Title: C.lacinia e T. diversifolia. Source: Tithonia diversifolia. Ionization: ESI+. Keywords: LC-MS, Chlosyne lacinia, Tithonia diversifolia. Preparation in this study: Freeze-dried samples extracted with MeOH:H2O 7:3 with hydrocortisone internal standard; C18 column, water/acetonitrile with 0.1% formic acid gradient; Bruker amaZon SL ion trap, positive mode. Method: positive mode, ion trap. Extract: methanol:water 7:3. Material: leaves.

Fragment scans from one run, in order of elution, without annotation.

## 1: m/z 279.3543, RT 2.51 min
149.1458; 66
171.0858; 2
190.1560; 1
201.1551; 9
204.1580; 2
205.1340; 20
215.0855; 3
219.1097; 100
223.2216; 2
243.1188; 6
261.3041; 1

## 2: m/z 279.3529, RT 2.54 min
147.1472; 4
149.0914; 100
159.1168; 6
191.1188; 7
201.1090; 9
205.1199; 31
215.1453; 4
219.1062; 98
243.1102; 2
261.1716; 5

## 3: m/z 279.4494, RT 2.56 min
149.1543; 94
150.1788; 1
167.0859; 1
185.0857; 2
201.0949; 24
205.1314; 42
212.2417; 3
215.1768; 11
219.1224; 100
220.0545; 3
243.2536; 9
261.2073; 4

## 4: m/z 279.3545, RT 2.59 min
149.1139; 100
167.0852; 2
189.1169; 4
191.1059; 3
201.1216; 10
204.1794; 2
205.1618; 72
219.1358; 90
221.2419; 1
223.2228; 2
243.2419; 2
261.1169; 1

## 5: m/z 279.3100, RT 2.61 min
149.1172; 62
167.0536; 1
187.1791; 1
201.1371; 8
205.1263; 52
215.1787; 1
219.1080; 100
220.2104; 1
243.1290; 3
261.0544; 4

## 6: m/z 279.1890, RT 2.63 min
149.1617; 100
161.1789; 2
172.0283; 2
191.1797; 5
201.1169; 5
205.1532; 42
219.1309; 56
223.1171; 3
237.0546; 1
243.1181; 3
249.1788; 1
260.0543; 1
261.1973; 5

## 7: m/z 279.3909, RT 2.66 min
149.1233; 69
162.1479; 2
167.1794; 2
173.1401; 2
190.9931; 2
201.0935; 7
205.1513; 41
215.1795; 1
219.1444; 100
243.2639; 3
246.1483; 2
261.1719; 3

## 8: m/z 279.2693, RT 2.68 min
149.1239; 100
167.0545; 4
180.1992; 4
191.2078; 1
201.0804; 9
205.1476; 62
217.2106; 3
219.1482; 60
223.0907; 8
233.2420; 4
261.1478; 3

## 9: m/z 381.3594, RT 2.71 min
157.1696; 11
161.1590; 11
165.1273; 9
179.1793; 18
181.1651; 40
187.1977; 23
197.1989; 32
199.2044; 24
201.1341; 14
215.1501; 64
225.1413; 35
243.1594; 100
247.1835; 10
257.2343; 9
261.1745; 72
275.2391; 29
293.2035; 25
295.1795; 9

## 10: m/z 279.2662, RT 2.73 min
116.1168; 2
149.1160; 100
167.1740; 4
187.1796; 4
201.1556; 9
205.1487; 36
215.2073; 7
219.1344; 82
223.2059; 6
243.1792; 3
261.1798; 10

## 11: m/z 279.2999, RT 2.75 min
131.1474; 1
149.0719; 100
166.9599; 1
187.1796; 3
199.0232; 7
201.0774; 11
205.1199; 79
215.1790; 3
219.1291; 93
221.0543; 3
223.2094; 1
225.1484; 4
260.2109; 3
261.1796; 8

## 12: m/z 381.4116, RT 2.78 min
159.1821; 10
161.1655; 15
163.1518; 15
169.2128; 14
173.1979; 11
181.1772; 40
187.2137; 23
197.1657; 50
199.1507; 21
201.1738; 23
215.2010; 64
225.1612; 39
243.2022; 100
247.2503; 9
261.1799; 49
275.1706; 20
279.1412; 9
293.2054; 12

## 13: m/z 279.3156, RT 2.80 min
149.1028; 100
167.0870; 6
191.2109; 3
201.1960; 8
204.2116; 1
205.1285; 26
219.1362; 79
233.1786; 2
243.1481; 2
251.0817; 4

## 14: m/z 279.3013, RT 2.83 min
149.1346; 100
151.1483; 2
167.1478; 1
173.1168; 3
191.1669; 3
201.0930; 24
204.1693; 3
205.1161; 39
219.1179; 73
223.0848; 5
233.1596; 2
261.2489; 10

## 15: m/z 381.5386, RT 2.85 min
161.2013; 17
169.1691; 16
181.1803; 32
187.1855; 26
197.1829; 51
201.1364; 11
205.2103; 11
215.2160; 98
225.1605; 43
233.1887; 21
243.1935; 99
247.1516; 18
261.1785; 100
275.2224; 20
279.1229; 17
293.1752; 23
349.1404; 13
363.1449; 24

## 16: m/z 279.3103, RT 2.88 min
149.1330; 100
191.1470; 1
201.1264; 30
205.1590; 31
219.1337; 99
234.2107; 2
237.2108; 4
260.3044; 1

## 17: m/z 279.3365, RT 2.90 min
149.1543; 88
167.1169; 2
173.1068; 4
189.0852; 2
191.0189; 7
201.1200; 26
205.1717; 39
219.1159; 100
223.0517; 4
243.3045; 2
261.2110; 3

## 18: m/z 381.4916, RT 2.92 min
157.1756; 8
161.1118; 12
163.0926; 7
181.1584; 37
187.1800; 23
197.2123; 35
199.1949; 10
201.1673; 13
210.2202; 7
215.2017; 88
219.2670; 14
225.1484; 21
243.1819; 100
247.2854; 9
261.2106; 99
275.2319; 52
279.1424; 34
293.1786; 11

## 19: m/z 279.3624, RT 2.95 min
133.0940; 2
137.1794; 2
149.1302; 100
171.1171; 2
173.1790; 1
191.1003; 4
201.1441; 2
202.2420; 4
205.1072; 55
217.0231; 3
219.1207; 97
223.1515; 3
242.1794; 2
243.2046; 5

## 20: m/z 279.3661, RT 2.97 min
149.1300; 91
165.2105; 3
173.1085; 8
199.1169; 2
201.1187; 13
205.1199; 29
219.1511; 100
223.1469; 2
243.1170; 3
251.1791; 1
261.1625; 5

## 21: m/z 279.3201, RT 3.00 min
147.0855; 2
149.1314; 100
197.2396; 3
201.1029; 19
205.1774; 33
215.1502; 4
219.1387; 85
221.0545; 2
223.2371; 3
255.0547; 1
261.1442; 3

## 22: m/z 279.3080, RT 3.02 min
129.1481; 1
149.1293; 70
159.0857; 3
165.1484; 1
187.1894; 4
201.1631; 17
204.0543; 1
205.1343; 27
215.1485; 3
219.1399; 100
243.0859; 2
261.1442; 7

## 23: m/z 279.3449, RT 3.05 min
143.0227; 2
149.1264; 62
167.1171; 3
183.0547; 2
201.1363; 14
204.1489; 2
204.9057; 15
205.1759; 31
219.1456; 100
223.1482; 5
233.1311; 6

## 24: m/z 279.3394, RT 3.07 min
149.0952; 100
158.1168; 2
167.1421; 2
191.1752; 2
201.1264; 6
205.1164; 51
219.0708; 83
243.1484; 3
261.1978; 8

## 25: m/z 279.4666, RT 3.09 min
141.1172; 2
149.1356; 100
191.1169; 2
197.1481; 2
201.1707; 27
204.1795; 4
205.0918; 66
219.1432; 74
223.0836; 2
261.1672; 18

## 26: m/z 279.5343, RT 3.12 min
129.1479; 2
149.1534; 85
150.1165; 1
167.0986; 5
169.1483; 2
183.2107; 5
191.0546; 2
201.1064; 12
204.1140; 6
205.1433; 39
215.2672; 6
217.1794; 2
219.1364; 100
219.9614; 2
223.2265; 4
225.0231; 3
237.2105; 2
261.2280; 5

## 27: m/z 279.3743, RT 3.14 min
149.1198; 100
201.1136; 17
205.1673; 51
215.1182; 5
219.1476; 91
220.1984; 1
233.2420; 2
237.2420; 1
261.1157; 1

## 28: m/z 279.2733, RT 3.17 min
149.0869; 83
167.0232; 3
187.1480; 1
191.0821; 7
201.0914; 23
205.1285; 41
215.1744; 4
219.1264; 100
223.1454; 4
237.1796; 2
243.2106; 1
261.1715; 2
263.2100; 1

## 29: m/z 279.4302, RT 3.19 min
149.1283; 67
191.2418; 4
201.1714; 17
205.1913; 43
205.9616; 3
215.2129; 3
219.1380; 100
223.1484; 5
229.1797; 1
237.0856; 2
247.2107; 2
261.1748; 8

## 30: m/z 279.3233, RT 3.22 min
144.9918; 3
149.1153; 60
179.0234; 3
190.9630; 3
201.1052; 10
205.1337; 35
215.1483; 2
219.1128; 100
223.1789; 1
243.1478; 2
250.0222; 1
261.2886; 5
263.3045; 3

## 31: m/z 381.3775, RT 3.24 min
155.1356; 14
161.1095; 14
173.2207; 35
181.2234; 25
187.1522; 19
197.1600; 77
199.2149; 18
201.1609; 27
205.2248; 13
215.1968; 100
225.1941; 42
243.1626; 86
247.1470; 21
257.2325; 15
261.1737; 66
275.2080; 48
279.2206; 27
293.1832; 25

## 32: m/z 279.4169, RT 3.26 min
149.1638; 80
149.8396; 6
187.2101; 1
189.2107; 4
191.1829; 9
197.1479; 1
201.0897; 15
205.0997; 48
219.1376; 100
220.0857; 3
221.2418; 3
223.2734; 6
241.8672; 2
243.2436; 2
261.1548; 6
261.2874; 2

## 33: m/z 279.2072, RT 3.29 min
149.1187; 100
173.1481; 3
190.7801; 2
190.9845; 1
191.1840; 2
193.0856; 2
201.1261; 8
205.1361; 30
215.1283; 5
219.1190; 59
220.1479; 1
223.0543; 2
243.2420; 2
247.1820; 4

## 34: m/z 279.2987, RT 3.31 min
149.1100; 79
191.2190; 5
201.1969; 9
205.1060; 52
205.2215; 6
219.1202; 100
223.1482; 2
233.1481; 3
237.1485; 1
251.0229; 2
260.2733; 3
261.1864; 15
264.2419; 3

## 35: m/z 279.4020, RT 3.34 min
149.1246; 81
167.1792; 2
191.1948; 7
201.1211; 14
204.1481; 4
205.0860; 47
219.1292; 100
223.2305; 7
233.1562; 4
243.2106; 3
247.2000; 2
261.1186; 7

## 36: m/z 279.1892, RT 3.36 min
149.1232; 81
159.1169; 1
160.2107; 1
167.1482; 3
191.1716; 9
201.1234; 19
205.1329; 37
207.2419; 3
215.1482; 2
219.1272; 100
223.0385; 2
247.2102; 3
248.1794; 2
261.1351; 3

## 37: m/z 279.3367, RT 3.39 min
149.1520; 68
173.1476; 1
179.0858; 2
181.1795; 2
201.1423; 17
205.1645; 42
215.2418; 1
219.0986; 100
232.1795; 2
250.9927; 1
261.0851; 1

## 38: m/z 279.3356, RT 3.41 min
149.1249; 81
191.1477; 2
201.1159; 21
205.1600; 29
219.1463; 100
221.1794; 3
233.1482; 3
243.2646; 3
247.2105; 3
250.2108; 3

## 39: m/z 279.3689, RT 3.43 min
147.0858; 3
149.1134; 100
161.1480; 4
167.1168; 2
171.1358; 5
183.0860; 3
187.1166; 3
201.1522; 16
204.2424; 1
204.7590; 9
205.1629; 45
215.2107; 2
219.1110; 81
223.1170; 7
243.0304; 8
243.2246; 2

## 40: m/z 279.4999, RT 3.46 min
149.1273; 100
153.1165; 2
167.1668; 3
173.1997; 6
197.0544; 1
201.1685; 17
205.1098; 31
215.1793; 1
219.1169; 93
223.1568; 2
233.1167; 2
243.1169; 5
261.0229; 2
261.2568; 2

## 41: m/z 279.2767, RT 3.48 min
149.1277; 100
167.0545; 6
179.1480; 6
189.2092; 2
191.1479; 5
197.0859; 2
199.0854; 5
201.1097; 11
204.8063; 3
205.1396; 51
219.1359; 52
223.2366; 3
232.1171; 4
233.1133; 4
243.1485; 5
261.2733; 6

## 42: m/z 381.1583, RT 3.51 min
149.1158; 15
169.1140; 24
179.1542; 21
181.1569; 31
187.1848; 15
197.1465; 34
199.1665; 28
201.2286; 25
215.1913; 78
225.1720; 36
229.1797; 12
233.1727; 19
243.1590; 100
251.2574; 12
261.2017; 84
275.1761; 35
293.1761; 12
363.2854; 24

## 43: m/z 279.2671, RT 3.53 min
149.1322; 71
163.0539; 1
179.0858; 3
187.1794; 1
197.1591; 2
201.1425; 19
202.1481; 5
205.0980; 33
215.0957; 2
219.1637; 100
223.2518; 7
233.1483; 2
237.1482; 1
243.2052; 3
261.1483; 2

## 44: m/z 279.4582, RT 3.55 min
149.1255; 66
155.1792; 3
169.1481; 2
173.1564; 3
191.1883; 4
201.0444; 6
201.2019; 2
205.1376; 35
215.1170; 4
219.1344; 100
223.1796; 3
224.9922; 2
233.1793; 2
243.2420; 5
261.1646; 11

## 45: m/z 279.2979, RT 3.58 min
121.0232; 4
137.0855; 3
145.1165; 4
149.1111; 100
173.1072; 3
191.1187; 9
199.1169; 5
201.2255; 17
204.1171; 2
204.9100; 11
205.1675; 35
219.1160; 89
233.0151; 1
235.0533; 1
243.0961; 3
261.1183; 8

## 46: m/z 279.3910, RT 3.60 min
149.1317; 100
159.1797; 3
167.0547; 1
173.1668; 7
177.0544; 4
201.1094; 9
205.0919; 44
205.2125; 4
219.1107; 66
223.1796; 3
233.2224; 6
261.2060; 2

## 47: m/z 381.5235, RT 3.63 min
161.1700; 10
163.0993; 13
171.1723; 12
173.1677; 10
181.1423; 31
187.2267; 12
197.1721; 31
199.1988; 13
201.1995; 21
215.1771; 62
221.1591; 14
225.1693; 20
233.2093; 17
243.1742; 100
247.1897; 9
261.2072; 67
275.1837; 31
293.1943; 19

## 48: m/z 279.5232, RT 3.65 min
149.0728; 100
167.0231; 1
173.1703; 5
191.0382; 4
201.1165; 19
204.2127; 7
205.1245; 73
219.0970; 69
223.1794; 4
232.8984; 3
261.1273; 32
265.3046; 3

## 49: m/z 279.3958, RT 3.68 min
149.1215; 79
167.0035; 3
169.1477; 1
173.1796; 1
191.2146; 2
201.1289; 12
204.1609; 2
205.1652; 42
215.0726; 3
219.1200; 100
233.2272; 3
237.2298; 4
243.1150; 3
247.1417; 2
261.1794; 3

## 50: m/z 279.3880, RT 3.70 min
142.1169; 2
149.1192; 100
159.0857; 14
173.1474; 1
191.1483; 2
197.2275; 1
201.0783; 12
205.1272; 51
214.9909; 1
219.1292; 90
223.0856; 5
237.1791; 2
261.2521; 23

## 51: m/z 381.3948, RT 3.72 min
161.1602; 11
173.1733; 11
179.1365; 12
181.1553; 28
187.1765; 21
197.1805; 54
199.2094; 27
201.1694; 16
215.2247; 64
219.1752; 8
225.1794; 22
233.1230; 8
243.1856; 96
261.1650; 100
275.1686; 22
279.2314; 9
293.1437; 14
363.2197; 12

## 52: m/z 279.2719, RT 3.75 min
149.1279; 100
157.1480; 3
167.1331; 5
173.0641; 2
191.1560; 7
201.1032; 20
205.0623; 17
205.2138; 8
215.1510; 4
219.1503; 92
223.1192; 3
230.1480; 1
233.1859; 8
237.0234; 3
243.2754; 4
260.0547; 6
261.1862; 17

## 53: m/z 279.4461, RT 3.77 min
149.1361; 92
175.1795; 3
190.9024; 7
191.1195; 6
199.1478; 1
201.1496; 10
205.0634; 43
205.2176; 9
215.2081; 5
219.1188; 100
223.0223; 9
237.1613; 6
243.1481; 11
261.1673; 15

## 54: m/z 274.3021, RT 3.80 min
123.0846; 1
134.1408; 75
158.0542; 3
159.2094; 28
184.1169; 4
203.0856; 1
228.1821; 62
238.1794; 1
255.2737; 7
256.1700; 100

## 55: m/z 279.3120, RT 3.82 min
149.1133; 100
169.1479; 2
191.1823; 5
201.1331; 24
204.7885; 5
205.0878; 29
219.1175; 66
222.9609; 2
223.2761; 3
233.2108; 3
261.0240; 3
261.2460; 5

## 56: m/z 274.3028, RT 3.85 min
134.1294; 83
135.1795; 3
141.1821; 14
157.9609; 1
161.0852; 1
184.2229; 3
213.0857; 1
228.1865; 58
238.2315; 6
255.2433; 10
256.2015; 100

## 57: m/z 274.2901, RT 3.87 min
116.1170; 11
134.1379; 79
141.1824; 12
159.1834; 46
210.0855; 3
215.2107; 2
228.1922; 46
238.1407; 4
255.1780; 2
256.1940; 100

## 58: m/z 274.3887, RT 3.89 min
98.9309; 3
99.8665; 1
141.1177; 12
159.1836; 24
160.1791; 2
217.2641; 5
228.1968; 59
229.1479; 2
233.1481; 4
238.1165; 1
256.1818; 100

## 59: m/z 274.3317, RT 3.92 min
134.1773; 100
159.1895; 48
184.1481; 4
210.1488; 4
214.9919; 2
228.1712; 86
238.2499; 3
255.2622; 3
256.1906; 90

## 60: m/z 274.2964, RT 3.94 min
116.1183; 4
123.0845; 1
134.1483; 75
141.1230; 15
177.2105; 2
192.2106; 3
228.1802; 51
238.2732; 2
246.2108; 3
256.1785; 100

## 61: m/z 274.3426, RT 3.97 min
134.1636; 77
135.1496; 4
140.0600; 4
145.1798; 2
147.1795; 4
159.1839; 38
228.1718; 80
232.1795; 7
238.0860; 2
255.2494; 6
256.2014; 100

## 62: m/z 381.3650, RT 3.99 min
157.2040; 11
173.1553; 11
179.1785; 15
181.1688; 34
187.1876; 19
197.1943; 42
199.1712; 12
201.1435; 14
215.2065; 85
225.1712; 50
233.2126; 12
243.1505; 100
247.2608; 10
261.1799; 79
265.2420; 11
275.2186; 52
279.1411; 15
293.2318; 21

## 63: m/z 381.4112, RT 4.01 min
157.1292; 16
161.0913; 11
169.1717; 11
171.1981; 10
173.1275; 17
181.1582; 40
197.1861; 30
199.2257; 21
201.1299; 32
205.1704; 21
215.2148; 67
225.1526; 64
233.2073; 10
243.1671; 89
261.1627; 100
275.1229; 32
279.1570; 19
331.2118; 10

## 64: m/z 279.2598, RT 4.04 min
149.1373; 100
191.2192; 4
201.0656; 8
204.7764; 11
205.1729; 37
218.2106; 5
219.1295; 92
223.0968; 6
243.1695; 3
248.2733; 2
261.2516; 5

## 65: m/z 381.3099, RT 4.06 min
163.1578; 16
169.1994; 23
173.1951; 21
179.1994; 14
181.1672; 27
187.2047; 25
191.0766; 10
197.1168; 39
199.1740; 11
201.1587; 21
215.1679; 38
217.2088; 11
225.2208; 31
243.1219; 100
261.1622; 99
275.2446; 28
279.2336; 17
293.1919; 12

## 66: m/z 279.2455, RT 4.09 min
149.1223; 83
201.0741; 6
205.1217; 47
219.1420; 100
223.1417; 9
232.1799; 1
233.2416; 3
246.1485; 4
261.1166; 2

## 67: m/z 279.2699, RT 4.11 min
149.1110; 100
159.2096; 1
168.1794; 3
188.9610; 2
201.0862; 12
205.1055; 26
218.0861; 4
219.1071; 53
223.1221; 3
233.0542; 1
237.1170; 5
243.2464; 7
247.1797; 5
261.2520; 6
262.2419; 3

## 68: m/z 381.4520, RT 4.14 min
163.0798; 8
173.1868; 20
181.1648; 14
187.1833; 14
197.1898; 26
199.1132; 25
201.1649; 27
215.1794; 45
217.1799; 8
225.1660; 46
233.1518; 8
243.1864; 100
247.1594; 19
261.1917; 75
275.2434; 16
279.1803; 17
293.2458; 12
363.3075; 9

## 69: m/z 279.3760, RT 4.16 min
149.1186; 100
159.1479; 2
163.0543; 4
167.2107; 2
188.0859; 2
191.0888; 4
201.1497; 8
204.0083; 7
205.1156; 49
215.2108; 4
217.0544; 4
219.1173; 67
233.1480; 2
243.0865; 4

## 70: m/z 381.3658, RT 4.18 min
161.2004; 10
163.2006; 11
169.1898; 17
173.1917; 24
181.1444; 23
184.1971; 14
187.1612; 17
197.1419; 36
199.1977; 14
201.1676; 16
215.1623; 58
225.1750; 41
233.2177; 9
243.1476; 100
261.1761; 73
275.1834; 44
293.2352; 12
331.1904; 11

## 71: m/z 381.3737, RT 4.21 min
163.1393; 11
179.2034; 14
181.1668; 32
187.1913; 19
197.1810; 40
199.2061; 17
201.1357; 18
215.1918; 64
225.1493; 24
233.2535; 11
243.1660; 100
247.1709; 8
261.1915; 58
275.2305; 17
279.2317; 11
293.2255; 21
331.2413; 20
363.2461; 15

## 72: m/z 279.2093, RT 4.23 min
125.1484; 2
149.1360; 100
169.2107; 9
191.1484; 3
197.1159; 1
201.1596; 21
204.1186; 1
205.0652; 39
219.1129; 66
223.2495; 6
230.1165; 2
242.1170; 4
243.0858; 1
261.1096; 10

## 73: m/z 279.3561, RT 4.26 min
149.1030; 42
159.0859; 1
190.8001; 1
191.1566; 3
201.0871; 25
205.1334; 15
215.1649; 3
217.0801; 5
219.1442; 100
223.0532; 1
243.2422; 2

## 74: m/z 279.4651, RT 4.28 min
149.1129; 100
173.1791; 1
179.1940; 2
189.2106; 2
197.2101; 1
201.1339; 22
202.0232; 3
205.1263; 51
215.2147; 1
219.1372; 70
223.0362; 4
233.0852; 1
237.2421; 1
243.0965; 2
251.2092; 3
261.2224; 9
